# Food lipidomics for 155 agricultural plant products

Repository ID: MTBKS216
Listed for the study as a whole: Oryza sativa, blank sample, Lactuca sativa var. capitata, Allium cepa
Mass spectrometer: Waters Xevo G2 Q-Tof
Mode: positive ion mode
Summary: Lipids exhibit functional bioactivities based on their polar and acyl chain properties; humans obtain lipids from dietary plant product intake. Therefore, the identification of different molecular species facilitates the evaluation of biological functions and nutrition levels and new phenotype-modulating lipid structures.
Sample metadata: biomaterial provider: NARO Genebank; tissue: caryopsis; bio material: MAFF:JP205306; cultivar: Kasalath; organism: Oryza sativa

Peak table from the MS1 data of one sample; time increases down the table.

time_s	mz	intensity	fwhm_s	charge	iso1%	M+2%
785	267.1492	5.9e2	2	-	-	-
785	167.1040	9.0e2	2	-	-	-
785	105.9504	7.6e2	1	-	-	-
785	391.2922	6.5e2	5	-	-	-
785	209.1195	1.0e3	4	-	-	-
785	279.1604	7.3e2	6	-	-	-
785	181.0872	7.1e2	3	-	-	-
785	179.1051	5.9e2	5	-	-	-
786	170.1294	1.7e3	4	-	-	-
786	243.1196	7.6e2	2	-	-	-
786	211.0965	7.4e2	2	-	-	-
786	246.1710	7.0e2	2	-	-	-
786	149.0206	6.5e2	3	-	-	-
786	253.1493	6.2e2	2	-	-	-
786	272.1500	6.0e2	5	-	-	-
786	255.1606	9.3e2	7	-	-	-
786	188.9583	1.7e3	34	-	-	-
786	139.0494	8.2e2	9	-	-	-
786	193.1450	7.3e2	3	-	-	-
786	245.1390	8.0e2	4	-	-	-
787	228.1945	9.3e2	2	-	-	-
787	201.1140	8.9e2	6	-	-	-
787	197.1156	9.3e2	8	-	-	-
787	119.0896	8.9e2	5	-	-	-
787	239.1290	1.1e3	3	-	-	-
787	267.1273	6.8e2	3	-	-	-
787	262.1687	6.7e2	2	-	-	-
787	285.1297	6.0e2	2	-	-	-
787	283.1532	1.0e3	2	-	-	-
787	225.1090	9.4e2	8	-	-	-
787	237.1479	9.0e2	3	-	-	-
787	267.1513	7.1e2	4	-	-	-
787	209.1221	6.4e2	4	-	-	-
787	241.1412	6.2e2	2	-	-	-
788	205.0793	9.1e2	4	-	-	-
788	139.0383	6.2e2	3	-	-	-
788	251.1260	1.0e3	4	-	-	-
788	211.0915	9.6e2	3	-	-	-
788	195.1355	9.3e2	7	-	-	-
789	274.1542	8.4e2	3	-	-	-
789	167.1029	1.0e3	3	-	-	-
789	215.1289	9.0e2	3	-	-	-
789	262.1638	7.0e2	5	-	-	-
789	111.0840	6.9e2	3	-	-	-
789	243.1231	6.7e2	5	1	20	-
790	251.1806	8.5e2	3	-	-	-
790	391.2805	7.2e2	8	-	-	-
790	304.1720	6.0e2	4	-	-	-
790	190.9568	1.6e3	5	-	-	-
790	170.1247	1.0e3	6	-	-	-
790	274.1638	7.7e2	7	-	-	-
791	211.0941	1.1e3	3	-	-	-
791	139.0506	9.3e2	15	-	-	-
791	153.0861	6.8e2	3	-	-	-
791	105.9543	8.0e2	16	-	-	-
791	283.1576	5.9e2	6	-	-	-
792	157.0864	1.2e3	14	-	-	-
792	201.1097	8.9e2	6	-	-	-
792	185.1187	8.5e2	8	-	-	-
792	187.0923	8.2e2	5	-	-	-
793	255.1210	8.2e2	6	-	-	-
793	167.0721	8.0e2	4	-	-	-
793	288.1806	8.2e2	12	-	-	-
793	130.1546	7.4e2	3	-	-	-
794	248.1525	7.3e2	4	-	-	-
794	199.0968	5.9e2	8	-	-	-
794	165.0919	6.0e2	6	-	-	-
795	211.1307	1.6e3	8	-	-	-
795	209.1167	1.2e3	6	-	-	-
795	187.1332	7.2e2	2	-	-	-
795	246.1719	1.7e3	3	-	-	-
795	225.1135	1.1e3	7	-	-	-
795	147.9856	6.0e2	4	-	-	-
796	197.1200	8.6e2	8	-	-	-
796	171.1359	6.6e2	4	-	-	-
796	269.1735	1.4e3	4	-	-	-
796	262.1614	6.6e2	8	-	-	-
797	123.0821	8.5e2	8	-	-	-
797	241.1423	9.8e2	7	1	27	-
797	239.1292	8.1e2	4	-	-	-
797	244.1509	7.6e2	5	-	-	-
798	245.1383	9.3e2	4	-	-	-
798	179.1171	6.8e2	3	-	-	-
798	119.0928	6.3e2	4	-	-	-
799	260.1496	1.2e3	21	-	-	-
799	151.0973	8.0e2	8	-	-	-
799	127.0754	7.8e2	11	-	-	-
799	170.1288	1.5e3	12	-	-	-
799	229.1417	1.3e3	16	-	-	-
799	213.1108	1.2e3	22	-	-	-
799	171.0986	8.1e2	6	-	-	-
799	209.1211	7.8e2	2	-	-	-
799	318.1843	5.9e2	6	-	-	-
800	185.0802	6.6e2	3	-	-	-
800	279.1595	6.3e2	2	-	-	-
800	225.1106	1.2e3	20	-	-	-
800	273.1694	9.9e2	2	-	-	-
801	255.1578	1.1e3	15	-	-	-
801	119.0891	1.0e3	9	-	-	-
801	199.0976	6.0e2	6	-	-	-
801	129.1034	9.4e2	5	-	-	-
802	211.0961	1.2e3	8	-	-	-
802	185.1197	1.0e3	8	-	-	-
802	167.1067	1.0e3	20	-	-	-
802	269.1410	7.0e2	4	-	-	-
803	255.1524	1.1e3	8	-	-	-
803	251.1836	9.5e2	4	-	-	-
803	274.1639	7.3e2	5	1	21	-
803	181.0855	5.9e2	7	-	-	-
804	229.1454	1.1e3	4	-	-	-
804	223.1347	7.5e2	5	-	-	-
805	209.1166	8.2e2	5	-	-	-
805	197.1154	7.5e2	7	-	-	-
805	213.1526	7.2e2	6	-	-	-
805	155.1097	1.0e3	5	-	-	-
805	169.1218	9.6e2	2	-	-	-
805	244.1553	9.4e2	7	-	-	-
805	167.1099	9.4e2	5	-	-	-
805	281.1704	6.2e2	3	-	-	-
805	179.1073	5.9e2	5	-	-	-
806	190.9585	1.4e3	17	-	-	-
806	195.1020	9.4e2	9	-	-	-
806	279.1538	8.5e2	6	-	-	-
806	288.1865	8.4e2	4	-	-	-
806	171.1454	1.3e3	4	-	-	-
806	105.9559	1.2e3	5	-	-	-
806	123.0777	1.1e3	7	-	-	-
806	129.1005	1.1e3	4	-	-	-
806	262.1646	9.5e2	5	-	-	-
806	251.1871	8.6e2	3	-	-	-
806	165.0923	7.8e2	4	-	-	-
806	141.0917	7.6e2	28	-	-	-
807	245.1376	8.4e2	6	-	-	-
807	197.1202	7.7e2	3	-	-	-
807	295.1607	6.2e2	2	-	-	-
808	255.1566	1.1e3	3	-	-	-
808	251.1265	9.9e2	2	-	-	-
808	170.1207	7.2e2	5	-	-	-
808	253.1794	6.5e2	5	-	-	-
808	119.0856	6.4e2	2	-	-	-
808	153.0924	7.6e2	11	-	-	-
808	201.1136	1.1e3	8	-	-	-
808	253.1469	7.4e2	4	-	-	-
808	199.0946	5.9e2	3	-	-	-
808	134.1187	9.8e2	1	-	-	-
808	114.0936	7.8e2	1	-	-	-
808	193.1384	6.3e2	2	-	-	-
809	318.1911	1.1e3	3	-	-	-
809	304.1729	6.7e2	3	-	-	-
809	157.0853	1.0e3	15	-	-	-
809	223.1340	7.2e2	3	-	-	-
809	193.1473	6.5e2	2	-	-	-
809	244.1521	9.4e2	2	-	-	-
809	139.0525	7.9e2	2	-	-	-
810	239.1292	1.1e3	11	-	-	-
810	274.1666	1.0e3	3	-	-	-
810	213.1484	8.2e2	5	-	-	-
810	318.1849	7.5e2	3	-	-	-
810	229.1445	1.3e3	6	-	-	-
810	228.1924	1.2e3	2	1	20	-
810	251.1829	1.0e3	2	-	-	-
810	283.1535	8.2e2	5	-	-	-
810	288.1799	1.1e3	6	-	-	-
810	290.1553	6.8e2	1	-	-	-
810	137.0961	6.6e2	7	-	-	-
810	295.1534	6.6e2	2	-	-	-
810	215.1300	9.9e2	2	-	-	-
810	246.1663	7.2e2	2	-	-	-
810	262.1688	6.4e2	2	-	-	-
810	187.1305	6.0e2	5	-	-	-
811	260.1520	1.2e3	5	-	-	-
811	269.1355	8.9e2	2	-	-	-
811	139.0754	7.2e2	6	-	-	-
811	234.1376	6.0e2	1	-	-	-
811	271.1499	6.9e2	4	-	-	-
811	260.1468	1.2e3	7	-	-	-
811	187.0979	8.1e2	2	-	-	-
811	195.1267	7.6e2	3	-	-	-
811	155.1070	1.5e3	11	-	-	-
811	213.1140	1.3e3	4	-	-	-
811	197.1170	1.1e3	6	-	-	-
811	269.1401	1.0e3	2	-	-	-
811	223.1275	7.3e2	2	-	-	-
811	213.1519	6.3e2	2	-	-	-
811	391.2848	6.1e2	8	-	-	-
811	111.0858	6.1e2	3	-	-	-
812	288.1751	1.0e3	3	-	-	-
812	225.1141	9.2e2	2	-	-	-
812	211.0962	8.6e2	2	-	-	-
812	188.9606	1.1e3	4	-	-	-
812	171.1496	9.9e2	3	-	-	-
812	241.1423	9.7e2	3	-	-	-
812	171.1271	6.5e2	2	-	-	-
812	271.1587	1.3e3	2	-	-	-
812	246.1698	1.1e3	2	-	-	-
812	244.1553	1.1e3	4	-	-	-
813	253.1462	1.4e3	2	-	-	-
813	251.1870	1.0e3	4	-	-	-
813	195.1372	8.0e2	3	-	-	-
813	171.0972	6.8e2	3	-	-	-
813	155.0717	6.3e2	5	-	-	-
813	274.1679	7.7e2	4	-	-	-
813	199.1337	7.1e2	2	-	-	-
813	255.1902	6.2e2	3	-	-	-
813	213.1104	1.2e3	2	-	-	-
813	245.1380	7.8e2	4	-	-	-
814	201.1098	1.0e3	3	-	-	-
814	111.0796	8.4e2	2	-	-	-
814	209.1169	1.2e3	16	-	-	-
814	243.1171	7.5e2	4	-	-	-
814	149.0255	6.5e2	1	-	-	-
815	228.1963	1.2e3	24	-	-	-
815	229.1442	1.2e3	3	-	-	-
815	134.1249	5.9e2	2	-	-	-
815	213.1116	1.3e3	4	-	-	-
815	193.1167	1.0e3	2	-	-	-
815	211.1650	7.1e2	3	-	-	-
816	167.0691	9.0e2	3	-	-	-
816	115.0760	7.3e2	10	-	-	-
816	190.9573	1.4e3	13	-	-	-
816	195.1325	9.7e2	2	-	-	-
816	137.0935	7.0e2	2	-	-	-
816	251.1262	6.4e2	5	-	-	-
816	267.1245	6.3e2	1	-	-	-
816	169.1206	6.0e2	4	-	-	-
816	181.0851	9.5e2	3	-	-	-
816	246.1692	7.1e2	4	-	-	-
816	262.1637	6.5e2	5	1	27	-
817	213.1068	1.2e3	3	-	-	-
817	155.0689	9.3e2	1	-	-	-
817	251.1826	8.6e2	3	-	-	-
817	129.1028	8.1e2	3	-	-	-
817	197.1177	9.5e2	4	-	-	-
817	170.1288	1.5e3	9	-	-	-
817	288.1775	8.5e2	7	-	-	-
817	153.0925	7.6e2	2	-	-	-
817	229.1094	6.9e2	6	-	-	-
817	183.1379	6.6e2	2	-	-	-
817	239.1270	9.6e2	4	-	-	-
817	271.1548	6.9e2	8	-	-	-
818	270.1345	7.4e2	2	-	-	-
818	195.1366	6.7e2	1	-	-	-
818	223.1341	6.0e2	6	-	-	-
818	285.1632	7.3e2	4	-	-	-
818	262.1592	7.2e2	4	-	-	-
818	201.1179	1.1e3	1	-	-	-
818	269.1681	6.3e2	3	-	-	-
818	318.1933	8.7e2	2	-	-	-
819	213.1478	9.8e2	4	-	-	-
819	134.1133	6.0e2	2	-	-	-
819	215.1282	5.9e2	3	-	-	-
819	171.1018	1.0e3	20	-	-	-
819	169.1253	6.9e2	3	-	-	-
819	155.1038	9.8e2	2	-	-	-
819	195.1049	6.6e2	4	-	-	-
819	182.1936	7.8e2	3	-	-	-
819	209.1198	7.6e2	4	-	-	-
820	243.1228	7.8e2	17	-	-	-
820	115.0765	1.0e3	7	-	-	-
820	267.1146	7.8e2	3	-	-	-
820	237.1493	7.0e2	5	-	-	-
821	302.1959	6.2e2	8	-	-	-
821	225.1494	6.6e2	4	-	-	-
821	169.1214	5.9e2	4	-	-	-
821	190.9594	1.4e3	3	-	-	-
821	288.1803	1.1e3	5	-	-	-
821	260.1485	8.8e2	2	-	-	-
821	113.0616	8.2e2	2	-	-	-
821	267.1190	6.9e2	4	-	-	-
821	234.1325	6.4e2	2	-	-	-
822	239.1292	1.0e3	4	-	-	-
822	304.1704	6.8e2	3	-	-	-
822	255.1233	6.7e2	5	-	-	-
822	130.1602	6.0e2	5	-	-	-
822	229.1458	1.3e3	5	-	-	-
822	197.1185	1.1e3	2	-	-	-
822	271.1523	8.4e2	4	-	-	-
822	235.1343	8.2e2	1	-	-	-
822	151.0955	7.6e2	6	-	-	-
822	170.1271	1.3e3	3	-	-	-
822	283.1639	1.0e3	1	-	-	-
822	137.0960	8.6e2	6	-	-	-
822	253.1455	8.5e2	3	-	-	-
822	211.0959	7.5e2	8	-	-	-
822	244.1543	7.4e2	3	-	-	-
822	246.1719	6.9e2	5	-	-	-
822	201.1112	9.3e2	8	-	-	-
822	195.1420	8.9e2	3	-	-	-
822	223.1331	6.2e2	3	-	-	-
823	288.1735	1.0e3	3	-	-	-
823	267.1560	7.7e2	3	-	-	-
823	229.1074	6.7e2	3	-	-	-
823	139.0514	9.3e2	3	-	-	-
823	260.1466	8.2e2	1	-	-	-
823	269.1383	8.7e2	6	-	-	-
823	244.1477	7.6e2	2	-	-	-
823	129.1005	6.2e2	3	-	-	-
824	103.9528	9.5e2	3	-	-	-
824	269.1739	6.9e2	6	-	-	-
824	245.1364	6.6e2	4	-	-	-
824	251.1825	6.1e2	4	-	-	-
824	193.1213	9.7e2	2	-	-	-
824	246.1676	9.1e2	4	-	-	-
824	283.1500	7.7e2	3	-	-	-
824	179.1048	6.7e2	4	-	-	-
824	253.1776	6.7e2	2	-	-	-
824	185.1165	8.4e2	3	-	-	-
824	215.1276	9.9e2	1	-	-	-
825	304.1768	7.9e2	2	-	-	-
825	279.1571	7.7e2	2	-	-	-
825	199.1314	6.9e2	6	-	-	-
825	245.1421	6.8e2	4	-	-	-
825	127.0771	5.8e2	3	-	-	-
825	195.0989	8.9e2	3	-	-	-
825	220.1164	6.7e2	3	-	-	-
825	215.1221	1.0e3	1	-	-	-
825	153.0878	7.4e2	3	-	-	-
825	309.2082	5.9e2	3	-	-	-
826	190.9555	1.2e3	3	-	-	-
826	197.1210	1.0e3	3	-	-	-
826	209.1167	9.1e2	1	-	-	-
826	229.1497	7.5e2	1	-	-	-
826	190.9599	1.1e3	4	-	-	-
826	139.0772	8.4e2	1	-	-	-
826	195.1298	6.7e2	1	-	-	-
826	215.1620	6.6e2	3	-	-	-
826	391.2828	6.4e2	6	-	-	-
826	285.1715	1.0e3	2	-	-	-
826	241.1416	8.7e2	7	-	-	-
826	274.1654	7.7e2	9	-	-	-
826	151.0972	7.1e2	2	-	-	-
826	271.1587	6.7e2	2	-	-	-
826	391.2789	6.1e2	3	-	-	-
826	288.1834	1.3e3	2	-	-	-
826	225.1114	9.3e2	4	-	-	-
826	171.1465	9.3e2	5	-	-	-
826	185.1209	9.0e2	2	-	-	-
826	129.1051	7.0e2	4	-	-	-
826	193.1272	6.5e2	2	-	-	-
826	217.1160	6.1e2	1	-	-	-
827	139.0505	1.4e3	2	-	-	-
827	201.1136	1.0e3	5	-	-	-
827	253.1411	9.5e2	3	-	-	-
827	195.1354	8.9e2	2	-	-	-
827	130.1582	6.3e2	3	-	-	-
827	246.1698	7.9e2	5	-	-	-
827	271.1518	7.1e2	5	-	-	-
827	123.0808	1.4e3	10	-	-	-
827	269.1334	1.1e3	3	-	-	-
827	239.1270	9.5e2	4	-	-	-
827	283.1891	6.4e2	1	-	-	-
828	295.1866	6.4e2	2	-	-	-
828	187.0967	9.6e2	2	-	-	-
828	267.1215	7.0e2	2	-	-	-
828	272.1584	6.9e2	3	-	-	-
828	193.1427	5.9e2	3	-	-	-
828	251.1559	8.7e2	2	-	-	-
828	195.1244	8.3e2	2	-	-	-
828	272.1507	6.3e2	4	-	-	-
828	199.0994	5.9e2	3	-	-	-
828	195.1010	6.7e2	6	-	-	-
828	276.1453	6.3e2	6	-	-	-
829	171.1508	1.1e3	3	-	-	-
829	225.1164	7.6e2	1	-	-	-
829	185.0792	7.0e2	6	-	-	-
829	255.1227	6.7e2	3	-	-	-
829	228.1313	6.4e2	2	-	-	-
829	318.1937	5.9e2	3	-	-	-
829	229.1451	1.5e3	3	-	-	-
829	209.1171	1.2e3	3	-	-	-
829	244.1569	8.7e2	2	-	-	-
829	212.1393	6.4e2	3	-	-	-
830	260.1485	9.8e2	5	-	-	-
830	245.1411	8.1e2	2	-	-	-
830	165.0889	6.1e2	2	-	-	-
830	391.2885	7.5e2	3	-	-	-
830	115.0780	7.1e2	3	-	-	-
830	183.1000	1.5e3	2	-	-	-
830	157.0829	1.1e3	4	-	-	-
830	229.1010	6.8e2	1	-	-	-
830	111.0819	5.9e2	7	-	-	-
831	123.0850	1.0e3	2	-	-	-
831	211.0982	6.9e2	2	-	-	-
831	311.1472	6.8e2	2	-	-	-
831	197.1175	9.6e2	9	-	-	-
831	251.1885	7.9e2	5	-	-	-
831	239.1275	1.1e3	3	-	-	-
831	209.1107	8.7e2	3	-	-	-
831	288.1793	8.4e2	4	-	-	-
831	195.1208	8.2e2	2	-	-	-
831	139.0456	7.1e2	3	-	-	-
831	129.1026	6.6e2	8	-	-	-
831	283.1488	6.0e2	7	-	-	-
831	185.1190	1.2e3	3	-	-	-
831	103.9560	9.9e2	3	-	-	-
831	269.1738	7.6e2	5	-	-	-
831	255.1960	6.2e2	5	-	-	-
832	190.9598	9.0e2	2	-	-	-
832	223.1336	8.6e2	2	-	-	-
832	181.1197	7.5e2	5	-	-	-
